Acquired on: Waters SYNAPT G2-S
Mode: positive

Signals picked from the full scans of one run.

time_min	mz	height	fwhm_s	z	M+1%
13.67	184.8850	1.3e3	17	-	-
13.67	243.8832	6.5e2	25	-	-
13.67	363.7884	5.5e2	28	-	-
13.75	102.0133	1.0e3	52	-	-
13.75	197.9158	6.8e2	28	-	-
13.75	229.8601	5.0e2	28	-	-
13.75	229.1409	5.0e2	48	-	-
13.75	260.8868	4.4e2	48	-	-
13.75	192.8917	3.7e2	28	-	-
13.75	270.8870	3.4e2	20	-	-
13.81	131.9742	6.1e2	28	-	-
13.81	248.8592	5.6e2	36	-	-
13.81	145.9301	5.3e2	56	-	-
13.81	104.9587	3.1e2	23	-	-
13.81	288.8623	3.0e2	23	-	-
13.89	217.8600	1.6e3	40	-	-
13.89	173.8697	9.8e2	48	-	-
13.89	412.7595	7.5e2	56	-	-
13.89	242.8917	5.1e2	41	-	-
13.89	116.9774	4.8e2	36	-	-
13.89	102.4559	3.7e2	28	-	-
13.89	323.8321	3.5e2	28	-	-
13.89	297.8342	3.5e2	15	-	-
13.89	336.8608	2.9e2	53	-	-
13.89	231.8975	2.4e2	36	-	-
13.94	114.9634	1.1e3	32	-	-
13.94	192.9309	9.1e2	68	-	-
13.94	258.8628	7.8e2	45	-	-
13.94	171.4195	5.9e2	33	-	-
13.94	313.8448	4.7e2	53	-	-
13.94	373.8116	4.5e2	48	-	-
13.94	248.3598	3.4e2	33	-	-
13.94	186.9578	3.4e2	23	-	-
13.94	215.8653	3.3e2	28	-	-
13.94	189.8948	3.0e2	20	-	-
13.94	224.9103	2.9e2	36	-	-
13.94	212.8817	2.8e2	20	-	-
14.00	172.8621	1.1e3	64	-	-
14.00	149.9568	8.7e2	20	-	-
14.00	196.4105	7.1e2	23	-	-
14.00	263.8606	6.2e2	40	-	-
14.00	237.9416	5.5e2	28	-	-
14.00	276.8870	4.6e2	40	-	-
14.00	151.9449	4.2e2	36	-	-
14.00	409.7566	3.9e2	31	-	-
14.00	308.8309	3.4e2	16	-	-
14.00	187.9065	3.2e2	15	-	-
14.00	127.9728	2.9e2	48	-	-
14.00	368.8254	2.8e2	32	-	-
14.00	217.3886	2.8e2	32	-	-
14.00	216.8726	2.5e2	31	-	-
14.00	190.8709	2.5e2	56	-	-
14.08	136.4633	8.0e2	36	-	-
14.08	210.4079	7.7e2	32	2	30
14.08	408.7863	7.0e2	41	-	-
14.08	187.4048	6.4e2	20	-	-
14.08	260.8612	6.3e2	48	-	-
14.08	210.9386	5.3e2	36	-	-
14.08	239.3530	4.9e2	28	-	-
14.08	256.8805	3.3e2	44	-	-
14.08	336.8070	3.0e2	48	-	-
14.08	259.8969	2.2e2	20	-	-
14.08	301.8878	2.0e2	28	-	-
14.14	197.9112	1.1e3	44	-	-
14.14	453.7846	1.1e3	25	-	-
14.14	263.8662	6.5e2	32	-	-
14.14	219.8981	6.2e2	40	-	-
14.14	240.3923	6.1e2	28	-	-
14.14	128.9709	6.0e2	31	-	-
14.14	225.8580	4.5e2	33	-	-
14.14	308.8674	3.1e2	23	-	-
14.14	125.9609	2.8e2	16	-	-
14.14	228.8817	2.7e2	21	-	-
14.14	119.0899	2.3e2	28	-	-
14.14	451.7878	2.3e2	28	-	-
14.14	155.9592	2.0e2	33	-	-
14.22	303.8843	1.5e3	60	-	-
14.22	238.9402	4.7e2	36	-	-
14.22	288.9174	4.2e2	28	-	-
14.22	180.4252	3.5e2	25	-	-
14.22	223.9589	3.1e2	16	-	-
14.22	135.9452	2.7e2	25	-	-
14.22	365.8320	2.1e2	31	-	-
14.27	251.8984	7.9e2	20	-	-
14.27	278.3411	5.7e2	20	-	-
14.27	182.0571	4.8e2	33	-	-
14.27	355.8030	4.8e2	43	-	-
14.27	261.8553	4.0e2	36	-	-
14.27	233.8766	3.7e2	32	-	-
14.27	379.7893	3.1e2	40	-	-
14.27	144.9911	2.6e2	36	-	-
14.27	202.8932	2.5e2	31	-	-
14.27	232.8683	2.4e2	40	-	-
14.27	143.9697	2.1e2	23	-	-
14.35	336.8264	3.2e2	28	-	-
14.35	412.7985	1.7e2	23	-	-
14.35	157.8978	1.5e2	25	-	-
14.41	248.9025	5.1e2	51	-	-
14.41	270.8846	2.2e2	28	-	-
14.41	323.8283	1.9e2	20	-	-
14.41	210.9466	1.8e2	33	-	-
14.47	171.1507	6.0e2	51	-	-
14.60	251.9022	9.4e2	16	-	-
14.68	130.9430	2.9e2	36	-	-
14.68	242.8933	2.3e2	20	-	-
14.68	366.1082	2.1e2	31	-	-
14.74	193.1319	4.3e2	35	-	-
